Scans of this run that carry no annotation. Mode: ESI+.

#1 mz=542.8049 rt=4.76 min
m/z (Th)	Rel. Int.
119.0805	16
169.1328	22
197.1293	30
212.1011	25
215.1380	14
230.1137	20
244.1310	15
254.0909	16
263.1389	100
264.1437	13
296.1957	20
298.1734	16
360.1921	67
361.1910	22

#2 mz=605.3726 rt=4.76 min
m/z (Th)	Rel. Int.
116.0692	14
167.0811	15
183.1485	9
217.1323	100
218.1374	25
229.1548	11
244.1290	10
245.1272	37
246.1303	13
263.1391	12
340.1347	22
341.1366	10
360.1914	12
476.2583	9

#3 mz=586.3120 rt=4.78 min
m/z (Th)	Rel. Int.
136.0739	48
155.0807	41
183.1499	55
204.0971	29
212.1006	46
217.1326	49
235.1433	53
245.1299	37
252.1333	28
284.1238	49
301.1498	99
337.2236	100
365.2204	62
399.2028	30

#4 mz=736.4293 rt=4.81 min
m/z (Th)	Rel. Int.
116.0685	8
200.1384	6
211.1428	6
212.1030	13
213.1229	100
214.1251	21
215.1402	6
217.1319	18
229.1542	19
230.1144	7
245.1290	16
360.1917	11
440.2516	7
638.3513	8

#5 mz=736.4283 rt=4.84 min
m/z (Th)	Rel. Int.
116.0701	11
183.1458	9
211.1457	8
213.1237	100
214.1266	13
215.1420	7
217.1338	9
229.1541	13
244.1279	8
245.1246	12
326.2064	10
360.1927	7
638.3542	11
715.3886	8

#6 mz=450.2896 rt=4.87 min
m/z (Th)	Rel. Int.
110.0701	100
116.0717	35
136.0749	18
178.1327	18
183.1488	41
211.1436	31
215.1375	19
223.1582	40
251.1512	34
252.1500	21
279.1437	32
348.2023	37
392.2278	27
433.2892	26

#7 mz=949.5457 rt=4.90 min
m/z (Th)	Rel. Int.
197.1293	5
213.1231	100
214.1259	11
296.1947	5
312.1942	5
340.1603	5
395.2621	3
453.2448	7
635.3502	5
636.3389	3
638.3516	6
653.3608	14
654.3665	5
933.5427	3

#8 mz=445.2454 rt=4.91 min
m/z (Th)	Rel. Int.
120.0795	8
127.0853	13
136.0747	100
137.0778	8
155.0804	36
217.1332	58
229.1545	79
230.1571	11
235.1444	33
245.1287	36
263.1389	9
286.1760	24
383.2299	21
399.2026	18

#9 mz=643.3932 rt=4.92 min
m/z (Th)	Rel. Int.
147.0748	17
183.1481	13
185.1640	9
217.1322	10
226.1187	31
229.1545	26
244.1291	100
245.1309	19
266.1130	10
310.2132	9
325.1855	25
351.2035	22
438.2721	16
634.3944	13

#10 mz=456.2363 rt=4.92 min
m/z (Th)	Rel. Int.
120.0792	13
136.0745	100
137.0784	11
155.0806	10
217.1328	19
219.1494	6
229.1552	22
235.1445	27
245.1274	12
292.1258	10
383.2331	10
399.2012	6
405.2132	7
439.1986	12

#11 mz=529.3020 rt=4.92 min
m/z (Th)	Rel. Int.
142.1222	28
155.0802	16
169.1317	16
172.1139	16
187.1038	15
211.1477	15
215.1391	54
225.1596	20
227.1548	18
229.1539	100
244.1273	26
273.1633	65
284.1231	29
301.1548	17

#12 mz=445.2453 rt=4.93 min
m/z (Th)	Rel. Int.
127.0849	14
136.0746	100
137.0777	9
155.0809	36
217.1337	54
218.1368	10
229.1546	72
230.1570	9
235.1443	29
245.1289	31
263.1395	8
286.1762	22
383.2289	21
399.2030	15

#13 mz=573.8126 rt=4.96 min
m/z (Th)	Rel. Int.
171.1483	100
199.1077	75
199.1436	39
217.1336	46
227.1026	86
229.1180	38
245.1278	61
342.1813	77
344.1821	97
427.2696	40
455.2650	95
472.2920	52
474.7447	77
475.2468	44

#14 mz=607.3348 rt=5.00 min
m/z (Th)	Rel. Int.
136.0744	17
155.0807	18
183.1494	24
185.1638	16
213.0871	19
213.1588	12
217.1340	18
230.1125	100
245.1287	17
252.1316	11
261.1231	9
337.2243	39
338.2261	8
365.2193	16

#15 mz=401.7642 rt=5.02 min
m/z (Th)	Rel. Int.
110.0701	29
166.0599	36
183.1489	17
223.1547	36
229.1532	38
233.1403	16
234.1237	25
249.0981	15
251.1499	100
252.1557	16
261.1338	15
279.1430	15
364.2359	35
376.1967	25

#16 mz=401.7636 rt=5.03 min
m/z (Th)	Rel. Int.
110.0699	32
166.0591	39
178.1341	15
183.1499	19
221.1028	17
223.1558	28
229.1547	47
234.1233	28
249.0971	21
251.1496	100
252.1529	15
261.1337	23
364.2342	40
376.1977	20

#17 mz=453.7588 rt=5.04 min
m/z (Th)	Rel. Int.
110.0693	23
133.0598	15
136.0756	31
138.1261	69
155.0791	24
183.1485	24
188.1428	27
213.0870	25
229.1531	27
230.1150	59
285.1959	100
286.1992	18
313.1934	24
350.2191	26

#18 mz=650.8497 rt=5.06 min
m/z (Th)	Rel. Int.
136.0746	13
155.0808	17
173.1274	29
183.1488	25
201.1228	40
213.0873	22
229.1541	19
230.1139	100
245.1299	17
252.1360	15
300.1930	19
337.2227	43
365.2171	24
594.3231	13

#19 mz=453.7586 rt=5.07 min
m/z (Th)	Rel. Int.
120.0788	78
136.0731	34
138.1264	73
183.1481	34
188.1411	33
211.1477	32
223.1557	32
227.1021	59
229.1545	53
230.1133	88
245.1286	55
251.1513	53
285.1964	100
350.2192	33

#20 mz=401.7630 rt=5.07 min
m/z (Th)	Rel. Int.
110.0695	65
166.0605	49
178.1328	14
223.1555	18
229.1564	48
233.1412	17
234.1263	15
249.0985	17
251.1511	100
261.1349	24
279.1455	17
362.1849	19
364.2382	33
376.1974	31

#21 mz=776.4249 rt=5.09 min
m/z (Th)	Rel. Int.
197.1292	12
230.1138	21
245.1136	100
246.1158	13
296.1959	15
331.1612	15
428.2111	14
455.2661	14
583.3238	33
584.3288	13
626.3530	10
707.4077	10
725.4217	20
726.4254	10

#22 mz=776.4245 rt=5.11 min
m/z (Th)	Rel. Int.
197.1285	12
230.1141	23
245.1135	100
246.1169	12
296.1962	15
331.1615	12
342.1811	9
395.2649	9
428.2139	14
455.2638	10
583.3239	30
584.3260	13
707.4055	11
725.4182	19

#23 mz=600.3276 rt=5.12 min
m/z (Th)	Rel. Int.
136.0744	49
143.1164	59
155.0809	51
171.1126	64
217.1338	68
227.1017	80
235.1453	50
245.1290	65
329.1825	100
337.2233	99
342.1803	64
344.1815	79
365.2196	61
583.3234	86

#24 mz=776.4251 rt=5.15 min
m/z (Th)	Rel. Int.
197.1285	14
230.1138	19
245.1133	100
246.1175	10
296.1973	18
331.1620	18
342.1818	10
428.2138	47
429.2162	12
455.2648	13
583.3217	30
584.3261	11
707.4064	10
725.4171	17

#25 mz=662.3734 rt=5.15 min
m/z (Th)	Rel. Int.
197.1285	8
199.1077	7
229.1546	7
245.1133	100
246.1168	11
296.1993	7
298.1767	15
342.1820	13
397.2438	21
455.2666	13
472.2943	5
496.3146	22
583.3244	23
584.3276	6

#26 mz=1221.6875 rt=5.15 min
m/z (Th)	Rel. Int.
296.1971	14
395.2662	8
455.2677	7
492.3182	5
583.3230	22
584.3253	8
827.4296	72
828.4323	28
829.4366	8
849.5190	8
926.4958	6
977.5826	20
978.5856	9
1221.6862	100

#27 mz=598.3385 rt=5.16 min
m/z (Th)	Rel. Int.
136.0735	47
183.1492	36
199.1073	43
212.1032	41
217.1358	50
227.1037	60
229.1553	46
235.1431	55
245.1139	100
263.1383	37
329.1841	52
337.2244	62
342.1818	49
344.1814	55

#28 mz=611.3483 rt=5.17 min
m/z (Th)	Rel. Int.
120.0779	12
169.1342	16
197.1278	30
201.1229	9
217.1344	10
245.1137	100
246.1172	8
296.1959	27
342.1820	22
395.2655	17
427.2713	9
455.2637	19
583.3248	21
584.3286	10

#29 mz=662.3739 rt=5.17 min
m/z (Th)	Rel. Int.
169.1324	21
185.1639	16
197.1273	17
199.1090	17
229.1546	47
244.1288	17
245.1134	100
298.1769	18
342.1828	13
363.1795	16
397.2433	24
476.2643	12
496.3116	18
583.3221	18

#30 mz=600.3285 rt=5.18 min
m/z (Th)	Rel. Int.
136.0745	26
183.1481	46
212.1002	47
213.0858	26
217.1332	54
229.1533	42
245.1198	100
252.1369	28
263.1388	43
329.1801	28
337.2199	37
342.1774	37
365.2222	39
512.2882	35

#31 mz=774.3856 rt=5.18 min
m/z (Th)	Rel. Int.
172.1140	8
215.1395	4
226.1175	5
229.1549	3
244.1299	4
245.1158	5
319.1832	12
323.1727	6
331.1621	14
347.1784	14
428.2140	100
429.2170	22
530.2935	3
774.3865	9

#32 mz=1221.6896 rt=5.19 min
m/z (Th)	Rel. Int.
230.1122	10
455.2643	20
492.3066	9
583.3257	32
682.3832	10
781.4633	11
782.4616	10
827.4272	46
828.4315	26
849.5186	10
977.5871	17
1025.5593	23
1026.5625	13
1221.6888	100

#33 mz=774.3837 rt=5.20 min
m/z (Th)	Rel. Int.
172.1149	7
226.1191	3
319.1847	11
323.1706	4
331.1617	15
347.1791	16
428.2141	100
429.2166	19
774.3869	8

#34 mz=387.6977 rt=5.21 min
m/z (Th)	Rel. Int.
120.0786	4
172.1149	100
173.1157	12
174.1082	5
188.1418	4
200.1087	5
212.1388	5
319.1842	37
320.1836	7
347.1794	25
348.1830	5

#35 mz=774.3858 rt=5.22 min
m/z (Th)	Rel. Int.
172.1153	13
226.1194	6
319.1860	10
323.1721	5
331.1624	19
347.1808	13
428.2155	100
429.2185	22
430.2229	3
774.3912	9

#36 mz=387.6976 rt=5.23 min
m/z (Th)	Rel. Int.
84.0437	5
98.0933	4
120.0802	4
124.1102	5
172.1154	100
173.1192	8
174.1147	3
188.1467	5
200.1100	4
212.1397	7
319.1857	38
320.1837	8
347.1789	24
348.1769	6

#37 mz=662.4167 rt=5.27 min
m/z (Th)	Rel. Int.
110.0703	7
147.0749	19
169.1321	6
183.1482	12
211.1447	12
223.1556	11
227.1009	8
229.1560	13
244.1290	100
245.1287	11
251.1509	15
310.2151	8
461.2837	7
520.3529	6

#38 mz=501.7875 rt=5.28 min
m/z (Th)	Rel. Int.
127.0862	13
136.0741	45
155.0813	31
185.1638	48
213.1597	17
217.1341	57
229.1545	100
230.1586	16
233.1281	20
245.1301	36
261.1232	17
286.1764	24
383.2273	22
399.1980	17

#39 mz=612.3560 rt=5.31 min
m/z (Th)	Rel. Int.
171.1486	65
199.1075	38
199.1438	100
217.1333	26
227.1025	54
229.1169	34
245.1270	30
342.1822	37
344.1814	70
427.2713	20
455.2639	41
472.2926	19
583.3223	59
584.3242	23

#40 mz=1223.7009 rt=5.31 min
m/z (Th)	Rel. Int.
342.1823	10
344.1798	9
455.2635	13
472.2388	11
583.3247	38
584.3268	13
752.4679	19
880.5275	68
881.5264	27
926.4949	92
927.5031	47
928.5059	11
1025.5656	9
1223.6998	100

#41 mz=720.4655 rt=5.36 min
m/z (Th)	Rel. Int.
140.1426	11
147.0763	8
169.1321	9
229.1556	25
230.1110	9
244.1289	100
245.1341	12
253.2267	47
281.2225	68
282.2241	13
378.2750	23
440.2500	24
477.3423	24
478.3438	8

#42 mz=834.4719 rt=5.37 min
m/z (Th)	Rel. Int.
197.1282	15
199.1067	17
227.1019	31
229.1178	14
230.1138	39
296.1961	23
331.1610	26
344.1818	100
345.1848	16
583.3242	44
626.3519	15
707.4067	22
725.4181	48
726.4219	20

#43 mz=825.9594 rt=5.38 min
m/z (Th)	Rel. Int.
197.1278	18
199.1075	24
227.1027	44
230.1138	30
296.1974	29
331.1614	18
344.1821	100
345.1850	18
583.3242	52
584.3270	17
626.3525	17
707.4064	21
725.4186	39
726.4215	17

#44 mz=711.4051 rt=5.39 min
m/z (Th)	Rel. Int.
199.1075	38
227.1025	60
229.1174	17
247.1295	10
296.1969	10
298.1778	21
342.1815	14
344.1822	100
345.1856	17
397.2448	29
455.2635	17
496.3124	31
583.3234	38
584.3268	16

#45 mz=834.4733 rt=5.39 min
m/z (Th)	Rel. Int.
199.1073	17
227.1024	34
230.1143	42
244.1281	15
296.1977	22
331.1612	29
344.1821	100
345.1836	16
583.3232	43
584.3309	16
626.3490	18
707.4086	23
725.4185	47
726.4188	20

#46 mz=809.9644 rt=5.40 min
m/z (Th)	Rel. Int.
197.1284	3
200.1379	7
229.1553	8
263.1393	38
264.1409	6
308.1973	5
360.1915	100
361.1944	25
362.1964	3
409.2444	4
459.2591	4
638.3498	8

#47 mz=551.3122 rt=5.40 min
m/z (Th)	Rel. Int.
86.0950	43
183.1487	67
195.1125	45
197.1270	73
217.1336	60
227.1039	54
229.1551	57
230.1158	46
244.1254	63
245.1301	81
342.1815	66
438.1589	100
533.2366	58
534.2403	47

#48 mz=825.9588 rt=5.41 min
m/z (Th)	Rel. Int.
197.1284	23
199.1074	25
227.1019	43
229.1545	15
230.1143	34
244.1293	19
296.1970	28
331.1617	21
344.1819	100
345.1890	18
455.2665	22
583.3224	64
707.4080	18
725.4191	36

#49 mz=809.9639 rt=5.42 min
m/z (Th)	Rel. Int.
200.1405	7
228.1333	3
229.1514	3
263.1390	40
264.1423	6
308.1976	4
360.1923	100
361.1965	24
409.2485	3
638.3549	7
639.3549	4

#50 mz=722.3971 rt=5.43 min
m/z (Th)	Rel. Int.
197.1296	24
199.1078	54
227.1023	59
229.1171	19
229.1536	18
247.1278	14
296.1974	18
298.1754	44
342.1817	21
344.1824	100
345.1841	30
397.2454	46
496.3134	39
583.3236	31

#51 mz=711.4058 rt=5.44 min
m/z (Th)	Rel. Int.
197.1286	13
199.1066	49
227.1033	48
229.1182	26
229.1557	16
298.1758	36
342.1824	20
344.1825	100
345.1832	16
397.2450	41
455.2658	18
496.3140	29
583.3223	29
584.3232	12

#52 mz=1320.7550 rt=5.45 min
m/z (Th)	Rel. Int.
296.1977	12
395.2628	7
455.2606	8
492.3210	10
583.3222	18
584.3275	8
736.4336	7
849.5351	9
926.4967	61
927.4996	29
928.5036	7
977.5860	22
978.5874	12
1320.7524	100

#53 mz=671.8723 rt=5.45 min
m/z (Th)	Rel. Int.
169.1327	58
197.1281	84
199.1058	34
227.1028	56
229.1151	44
229.1522	25
245.1221	21
296.1981	62
342.1829	21
344.1816	100
345.1866	20
395.2623	23
455.2676	22
583.3216	42

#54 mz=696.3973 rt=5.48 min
m/z (Th)	Rel. Int.
138.1261	66
139.1303	12
188.1439	12
215.1407	14
229.1541	47
245.1128	14
285.1963	100
286.1961	27
313.1909	44
314.1942	10
360.1941	10
383.2291	54
384.2315	13
598.3571	20

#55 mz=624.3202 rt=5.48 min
m/z (Th)	Rel. Int.
188.1427	8
204.1377	3
245.1132	7
351.2057	13
477.9899	4
540.0054	12
558.0168	4
622.0287	100

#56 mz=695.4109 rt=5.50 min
m/z (Th)	Rel. Int.
138.1265	60
188.1434	9
215.1385	11
229.1540	35
245.1191	7
263.1405	5
285.1968	71
286.1941	15
313.1905	29
360.1896	6
383.2280	33
467.2697	6
598.3616	13
695.4121	100

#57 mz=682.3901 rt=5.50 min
m/z (Th)	Rel. Int.
173.1285	11
197.1303	11
215.1418	10
226.1189	25
229.1585	13
263.1390	58
296.1966	14
340.1624	28
360.1918	100
361.1954	22
409.2474	10
453.2443	16
454.2587	11
653.3626	10

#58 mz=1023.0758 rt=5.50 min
m/z (Th)	Rel. Int.
226.1205	4
263.1388	21
340.1595	6
360.1921	100
361.1959	20
362.2003	4
453.2465	6
459.2643	5
635.3517	4
653.3628	12
654.3635	5

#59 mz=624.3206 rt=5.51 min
m/z (Th)	Rel. Int.
188.1432	6
245.1122	4
351.2066	8
477.9905	4
540.0046	12
558.0179	4
622.0289	100

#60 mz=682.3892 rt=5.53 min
m/z (Th)	Rel. Int.
169.1312	12
183.1497	10
197.1283	17
226.1191	19
229.1546	11
230.1140	15
244.1309	10
263.1391	66
340.1601	26
360.1941	100
361.2012	20
453.2430	21
638.3440	14
653.3663	13

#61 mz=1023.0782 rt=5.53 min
m/z (Th)	Rel. Int.
263.1390	15
340.1587	3
360.1918	100
361.1950	21
362.1966	4
453.2414	6
459.2586	5
635.3484	4
636.3444	3
638.3470	4
653.3632	13
654.3623	5

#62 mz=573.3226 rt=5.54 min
m/z (Th)	Rel. Int.
110.0698	13
171.0749	14
183.1451	18
197.1619	13
215.1400	17
219.0805	16
223.1571	15
227.1043	12
229.1538	100
230.1566	14
251.1496	12
342.1778	15
455.2696	15
461.2871	24

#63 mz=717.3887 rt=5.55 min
m/z (Th)	Rel. Int.
169.1340	31
197.1291	10
245.1140	100
246.1175	11
310.1438	22
342.1810	16
381.2143	28
409.2088	55
410.2132	12
455.2673	19
480.2815	11
508.2779	33
583.3242	37
584.3282	18

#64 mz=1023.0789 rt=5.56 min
m/z (Th)	Rel. Int.
226.1184	3
263.1382	19
340.1621	4
360.1923	100
361.1942	21
362.1966	3
453.2431	6
459.2585	4
635.3451	4
636.3403	3
638.3462	5
653.3627	13
654.3643	3

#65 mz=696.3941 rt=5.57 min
m/z (Th)	Rel. Int.
183.1112	9
195.1119	9
200.1388	44
217.1347	10
228.1349	8
245.1139	100
246.1146	9
342.1819	20
427.2715	9
455.2660	16
472.2909	11
583.3247	40
584.3293	11
638.3521	15

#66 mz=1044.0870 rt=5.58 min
m/z (Th)	Rel. Int.
245.1134	100
246.1168	12
342.1828	7
355.1607	6
373.1711	5
455.2664	8
583.3246	31
584.3278	11
638.3509	6
827.4297	41
828.4319	21
829.4367	6
865.4774	5
1032.6102	8

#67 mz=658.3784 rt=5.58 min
m/z (Th)	Rel. Int.
169.1342	11
183.1490	14
195.1106	12
217.1322	16
229.1564	10
245.1128	100
342.1793	37
427.2735	21
455.2621	23
472.2951	13
486.2681	12
583.3221	32
584.3306	17
638.3494	15

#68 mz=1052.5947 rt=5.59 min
m/z (Th)	Rel. Int.
245.1129	100
246.1159	10
342.1824	6
355.1622	7
373.1753	7
455.2646	8
583.3235	31
584.3258	10
827.4270	42
828.4330	19
865.4741	7
941.0106	13
941.5096	12
1032.6023	7

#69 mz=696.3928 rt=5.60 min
m/z (Th)	Rel. Int.
120.0795	10
200.1393	52
217.1323	9
228.1348	12
245.1143	100
246.1158	13
342.1824	20
409.2440	8
427.2714	10
455.2649	19
472.2918	9
583.3231	39
584.3244	11
638.3507	16

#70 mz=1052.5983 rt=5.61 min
m/z (Th)	Rel. Int.
200.1388	7
245.1131	100
246.1154	12
342.1793	7
355.1610	8
373.1721	7
455.2663	9
583.3229	27
584.3281	9
638.3501	6
827.4272	39
828.4282	20
941.0136	14
941.5128	12

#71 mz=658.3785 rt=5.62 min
m/z (Th)	Rel. Int.
120.0784	15
195.1118	16
197.1279	12
211.1444	15
217.1315	12
245.1144	100
246.1178	15
308.1953	13
342.1805	25
427.2739	12
455.2669	20
472.2919	11
527.2792	13
583.3218	31

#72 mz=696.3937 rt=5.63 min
m/z (Th)	Rel. Int.
195.1122	11
200.1391	41
217.1337	11
228.1342	12
245.1136	100
246.1165	13
342.1811	22
427.2729	9
455.2638	17
472.2920	12
583.3249	33
584.3246	13
620.3375	9
638.3522	17

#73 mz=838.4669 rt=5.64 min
m/z (Th)	Rel. Int.
226.1186	9
245.1132	100
246.1171	12
340.1618	15
342.1802	12
453.2457	18
455.2645	16
583.3232	37
584.3280	11
638.3530	13
653.3618	18
821.4171	21
822.4220	11
827.4258	15

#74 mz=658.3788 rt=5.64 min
m/z (Th)	Rel. Int.
120.0789	25
183.1476	20
188.0708	19
211.1459	26
217.1333	21
229.1532	19
245.1153	100
246.1211	15
342.1824	40
343.1889	16
427.2714	14
455.2671	38
583.3218	37
584.3237	26

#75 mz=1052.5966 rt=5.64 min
m/z (Th)	Rel. Int.
200.1400	6
245.1126	100
246.1149	9
308.1941	6
373.1694	7
455.2642	8
583.3240	28
584.3268	8
638.3537	6
827.4272	38
828.4304	21
941.0088	12
941.5101	9
1032.6100	6

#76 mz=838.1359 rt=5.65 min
m/z (Th)	Rel. Int.
226.1183	10
245.1134	100
246.1160	14
340.1618	18
342.1819	12
453.2444	14
455.2631	13
583.3228	34
584.3254	12
638.3504	10
653.3617	16
654.3632	8
821.4161	13
827.4344	13

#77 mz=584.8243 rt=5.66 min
m/z (Th)	Rel. Int.
140.1430	24
155.0822	13
183.1487	25
204.1386	14
213.0863	18
217.1322	12
230.1137	100
231.1162	16
245.1270	13
303.2069	64
331.2005	47
337.2226	28
399.2035	17
575.3196	16

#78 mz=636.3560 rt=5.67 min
m/z (Th)	Rel. Int.
120.0800	40
155.0831	33
183.1519	31
199.1069	48
211.1441	33
217.1311	33
219.1527	44
227.1027	100
229.1521	45
245.1177	38
247.1442	39
342.1849	33
344.1824	93
455.2641	36

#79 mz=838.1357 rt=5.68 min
m/z (Th)	Rel. Int.
226.1185	10
245.1144	100
246.1178	9
340.1627	15
342.1818	11
453.2458	15
455.2667	12
583.3268	30
584.3317	12
638.3542	8
653.3646	15
821.4244	17
822.4269	7
827.4344	10

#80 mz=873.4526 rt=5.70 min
m/z (Th)	Rel. Int.
172.1158	5
226.1180	6
319.1836	9
323.1708	7
347.1786	16
410.2017	4
428.2149	7
430.2301	8
527.2820	100
528.2870	26
873.4555	15

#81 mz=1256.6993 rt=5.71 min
m/z (Th)	Rel. Int.
245.1129	91
246.1154	11
453.2439	13
455.2642	12
583.3226	52
584.3253	21
635.3514	11
653.3623	45
654.3602	18
827.4274	100
828.4301	51
829.4351	13
926.5024	10
1032.6041	11

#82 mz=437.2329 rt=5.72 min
m/z (Th)	Rel. Int.
91.0562	9
140.1430	12
172.1148	100
173.1204	20
195.1121	9
209.1298	20
212.1393	14
271.1813	46
299.1795	9
319.1806	25
320.1857	17
323.1720	18
347.1777	46
365.1760	12

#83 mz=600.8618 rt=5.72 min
m/z (Th)	Rel. Int.
110.0699	12
127.0863	18
155.0845	8
183.1492	10
229.1538	100
230.1620	14
251.1471	17
302.1529	10
337.2313	9
348.2063	18
392.2320	11
399.2026	9
461.2887	11
484.2886	9

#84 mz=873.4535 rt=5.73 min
m/z (Th)	Rel. Int.
227.1023	17
229.1546	18
244.1299	16
245.1169	50
344.1825	39
347.1785	23
360.1981	13
428.2177	25
527.2854	100
528.2850	21
583.3240	40
584.3235	15
638.3501	14
873.4603	16

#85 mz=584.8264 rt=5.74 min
m/z (Th)	Rel. Int.
140.1419	18
155.0810	14
183.1480	20
204.1388	15
213.0860	13
217.1330	16
230.1134	100
231.1184	15
245.1277	14
303.2090	47
331.2024	43
337.2236	25
365.2185	13
399.2036	16

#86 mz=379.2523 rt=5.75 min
m/z (Th)	Rel. Int.
86.0944	8
95.0589	6
154.1634	9
178.1342	100
179.1355	17
190.1351	5
206.1284	53
207.1355	8
229.1540	22
234.1251	8
291.2188	22
292.2240	8
319.2094	38
320.2134	7

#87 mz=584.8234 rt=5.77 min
m/z (Th)	Rel. Int.
140.1411	22
155.0809	19
183.1494	23
204.1371	15
213.0882	18
217.1333	19
230.1144	100
245.1279	17
303.2065	53
304.2103	16
331.2010	58
332.2073	13
337.2255	24
399.2054	18

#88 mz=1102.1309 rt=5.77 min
m/z (Th)	Rel. Int.
227.1030	17
344.1814	100
345.1838	21
472.2383	9
583.3229	24
584.3280	8
638.3514	7
865.4763	6
926.4951	46
927.4976	25
928.5016	7
990.5439	12
991.0477	12
991.5469	7

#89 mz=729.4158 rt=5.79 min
m/z (Th)	Rel. Int.
183.1126	19
199.1070	31
200.1391	100
227.1016	57
228.1341	27
229.1184	22
245.1282	19
342.1816	38
344.1823	84
455.2648	39
472.2907	19
583.3234	77
584.3250	26
638.3483	34

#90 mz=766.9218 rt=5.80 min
m/z (Th)	Rel. Int.
169.1330	38
227.1022	35
310.1400	33
342.1801	22
344.1812	73
381.2129	50
409.2077	100
410.2105	22
455.2643	23
480.2805	22
508.2752	79
583.3231	72
584.3268	29
607.3431	22

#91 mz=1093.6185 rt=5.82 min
m/z (Th)	Rel. Int.
199.1073	7
227.1022	22
344.1820	100
345.1857	18
455.2640	7
472.2405	8
583.3219	24
584.3275	8
638.3486	6
865.4781	6
926.4974	44
927.4979	25
928.5017	8
1032.6058	9

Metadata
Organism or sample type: Staphylococcus aureus
Acquired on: impact
Sample: method: positive polarity, MS2; time: 5.25 h; medium: CA-MHB; strain: D712
Study: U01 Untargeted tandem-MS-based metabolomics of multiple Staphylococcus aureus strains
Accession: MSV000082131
